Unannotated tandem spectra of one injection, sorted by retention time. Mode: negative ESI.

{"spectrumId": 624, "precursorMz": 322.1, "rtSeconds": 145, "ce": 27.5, "peaks": [[159.9, 1.00], [161.0, 0.09]]}

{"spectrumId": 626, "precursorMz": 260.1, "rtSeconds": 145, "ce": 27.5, "peaks": [[130.9, 1.00]]}

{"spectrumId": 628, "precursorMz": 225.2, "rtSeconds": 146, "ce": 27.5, "peaks": [[192.0, 1.00], [82.9, 0.19], [193.1, 0.14], [207.0, 0.13], [143.1, 0.05], [181.0, 0.03]]}

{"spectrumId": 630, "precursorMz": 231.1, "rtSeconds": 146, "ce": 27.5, "peaks": [[156.0, 1.00], [74.0, 0.75], [187.0, 0.08], [188.1, 0.05]]}

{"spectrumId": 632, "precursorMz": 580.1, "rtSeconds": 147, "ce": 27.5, "peaks": [[563.1, 1.00], [433.2, 0.92], [476.1, 0.59], [520.0, 0.26], [417.2, 0.25], [374.1, 0.22], [562.4, 0.20], [536.2, 0.12], [477.1, 0.10], [519.3, 0.09], [537.2, 0.08], [434.3, 0.07], [564.1, 0.05], [507.2, 0.05], [526.1, 0.04], [416.5, 0.04], [561.1, 0.03]]}

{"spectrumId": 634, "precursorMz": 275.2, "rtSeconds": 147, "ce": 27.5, "peaks": [[127.0, 1.00], [231.1, 0.18], [147.1, 0.09], [109.0, 0.08], [128.0, 0.06], [232.1, 0.04]]}

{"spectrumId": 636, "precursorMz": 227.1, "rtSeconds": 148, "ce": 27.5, "peaks": [[97.9, 1.00], [73.9, 0.82], [116.1, 0.48], [141.9, 0.40], [208.2, 0.24], [84.2, 0.21], [183.1, 0.19], [83.0, 0.14], [209.1, 0.14], [114.0, 0.12], [115.0, 0.09], [194.8, 0.08], [126.1, 0.07], [99.9, 0.07], [143.2, 0.05], [165.1, 0.05], [167.1, 0.04], [192.0, 0.04], [144.0, 0.04], [81.0, 0.04], [199.0, 0.03], [80.4, 0.03]]}

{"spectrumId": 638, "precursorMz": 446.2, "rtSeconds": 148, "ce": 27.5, "peaks": [[366.1, 1.00], [367.1, 0.22], [364.1, 0.15], [334.2, 0.08]]}

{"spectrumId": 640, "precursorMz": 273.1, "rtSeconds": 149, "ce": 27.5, "peaks": [[229.0, 1.00]]}

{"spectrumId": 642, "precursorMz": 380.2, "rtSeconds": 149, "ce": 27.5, "peaks": [[363.1, 1.00], [364.1, 0.09]]}

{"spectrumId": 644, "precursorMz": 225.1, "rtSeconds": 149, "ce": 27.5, "peaks": [[82.9, 1.00], [207.1, 0.57], [143.1, 0.23], [81.0, 0.14], [125.0, 0.10], [209.2, 0.06], [192.2, 0.04], [84.0, 0.03], [208.1, 0.03]]}

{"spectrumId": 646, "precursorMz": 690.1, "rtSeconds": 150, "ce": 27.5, "peaks": [[499.1, 1.00], [500.2, 0.12], [272.1, 0.10], [497.1, 0.03]]}

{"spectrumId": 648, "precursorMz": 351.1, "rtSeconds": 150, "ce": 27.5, "peaks": [[307.1, 1.00], [263.0, 0.18], [308.1, 0.16], [289.0, 0.16], [333.0, 0.15], [277.1, 0.03], [334.1, 0.03]]}

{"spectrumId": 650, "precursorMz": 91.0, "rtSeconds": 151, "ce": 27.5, "peaks": [[90.9, 1.00], [71.0, 0.07], [59.0, 0.05], [88.9, 0.04]]}

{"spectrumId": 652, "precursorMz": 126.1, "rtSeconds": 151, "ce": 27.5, "peaks": [[126.1, 1.00], [125.1, 0.19]]}

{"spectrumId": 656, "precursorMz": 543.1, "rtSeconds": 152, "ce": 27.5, "peaks": [[414.1, 1.00], [525.1, 0.35], [338.1, 0.32], [355.1, 0.32], [397.1, 0.31], [484.3, 0.21], [415.1, 0.11], [524.2, 0.07], [526.0, 0.07], [356.2, 0.05], [398.2, 0.05], [339.2, 0.04], [396.4, 0.04], [354.5, 0.03], [352.0, 0.03], [485.1, 0.03], [499.2, 0.03]]}

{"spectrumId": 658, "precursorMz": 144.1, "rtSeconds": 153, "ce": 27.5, "peaks": [[144.0, 1.00], [99.1, 0.03], [125.0, 0.02], [126.9, 0.01]]}

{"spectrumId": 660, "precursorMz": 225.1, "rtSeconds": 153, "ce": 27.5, "peaks": [[83.0, 1.00], [207.2, 0.58], [143.0, 0.26], [81.0, 0.16], [209.1, 0.14], [125.0, 0.08], [208.1, 0.05]]}

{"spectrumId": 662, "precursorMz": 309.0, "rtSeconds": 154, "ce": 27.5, "peaks": [[265.0, 1.00]]}

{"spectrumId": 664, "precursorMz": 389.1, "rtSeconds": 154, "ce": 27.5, "peaks": [[195.1, 1.00], [263.1, 0.49], [309.1, 0.48], [265.1, 0.29], [302.1, 0.22], [233.1, 0.19], [264.4, 0.09], [307.1, 0.09], [196.0, 0.09], [310.1, 0.09], [162.0, 0.08], [248.1, 0.08], [345.1, 0.08], [180.0, 0.06], [165.0, 0.06], [370.2, 0.06], [270.3, 0.05], [189.9, 0.04], [276.9, 0.04], [231.1, 0.04], [374.1, 0.04], [250.3, 0.04], [303.2, 0.04], [234.2, 0.04], [191.2, 0.03]]}

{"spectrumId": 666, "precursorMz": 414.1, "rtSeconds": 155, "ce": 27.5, "peaks": [[397.1, 1.00], [341.2, 0.44], [396.3, 0.31], [353.0, 0.30], [190.0, 0.15], [355.2, 0.05], [294.1, 0.05], [334.3, 0.04], [293.2, 0.04], [370.1, 0.04], [192.0, 0.03]]}

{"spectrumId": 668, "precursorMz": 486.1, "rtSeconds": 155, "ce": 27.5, "peaks": [[295.1, 1.00], [192.0, 0.49], [376.2, 0.19], [249.1, 0.10], [442.2, 0.08], [468.1, 0.07], [190.0, 0.06], [251.1, 0.05]]}

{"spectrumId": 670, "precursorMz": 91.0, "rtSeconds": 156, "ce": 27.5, "peaks": [[90.9, 1.00], [71.0, 0.06], [58.9, 0.04], [88.9, 0.02]]}

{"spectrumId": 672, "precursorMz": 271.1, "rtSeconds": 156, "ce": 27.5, "peaks": [[131.0, 1.00], [196.1, 0.43], [227.2, 0.22], [112.9, 0.13], [209.0, 0.11], [169.2, 0.09], [253.0, 0.06], [243.1, 0.06], [183.2, 0.06], [197.1, 0.06]]}

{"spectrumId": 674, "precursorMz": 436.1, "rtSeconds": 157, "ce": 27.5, "peaks": [[419.1, 1.00], [420.2, 0.22], [359.9, 0.08], [377.0, 0.08], [418.4, 0.05], [341.3, 0.05]]}

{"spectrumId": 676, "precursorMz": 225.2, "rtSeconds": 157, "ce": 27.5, "peaks": [[82.9, 1.00], [207.0, 0.51], [143.1, 0.21], [80.9, 0.15], [209.0, 0.08], [124.9, 0.08], [208.1, 0.06], [182.2, 0.06], [84.1, 0.05]]}

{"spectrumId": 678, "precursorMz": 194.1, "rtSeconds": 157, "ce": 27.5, "peaks": [[79.9, 1.00], [123.0, 0.18], [194.1, 0.12], [186.6, 0.04], [152.1, 0.04], [176.8, 0.04], [151.5, 0.03], [163.2, 0.03]]}

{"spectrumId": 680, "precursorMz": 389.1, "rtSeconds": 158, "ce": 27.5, "peaks": [[307.1, 1.00], [263.1, 0.36], [289.1, 0.15], [308.2, 0.14], [245.2, 0.07], [248.0, 0.07], [264.1, 0.05], [233.1, 0.04], [195.2, 0.04], [309.1, 0.04], [290.2, 0.03]]}

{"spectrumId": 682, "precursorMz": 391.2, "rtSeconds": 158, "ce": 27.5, "peaks": [[308.1, 1.00], [307.1, 0.30], [264.1, 0.29], [309.1, 0.15], [263.1, 0.13], [290.1, 0.12], [246.1, 0.06], [249.1, 0.05], [310.1, 0.05], [289.1, 0.05], [265.0, 0.04], [231.0, 0.04], [234.2, 0.04], [247.9, 0.03], [195.1, 0.03], [271.2, 0.03], [245.1, 0.03]]}

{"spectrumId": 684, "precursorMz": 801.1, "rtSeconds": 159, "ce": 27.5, "peaks": [[389.1, 1.00], [721.1, 0.27], [411.0, 0.08], [722.3, 0.04]]}

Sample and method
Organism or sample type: Rattus norvegicus
Instrument: Thermo Q Exactive Orbitrap
Sample: material: brain tissue; method: negative mode, reversed phase C18-PFP; chromatography: Reversed phase; ACE Excel 2 C18-PFP (100 x 2.1mm, 2um)
Study: Cocaine administration and withdrawal
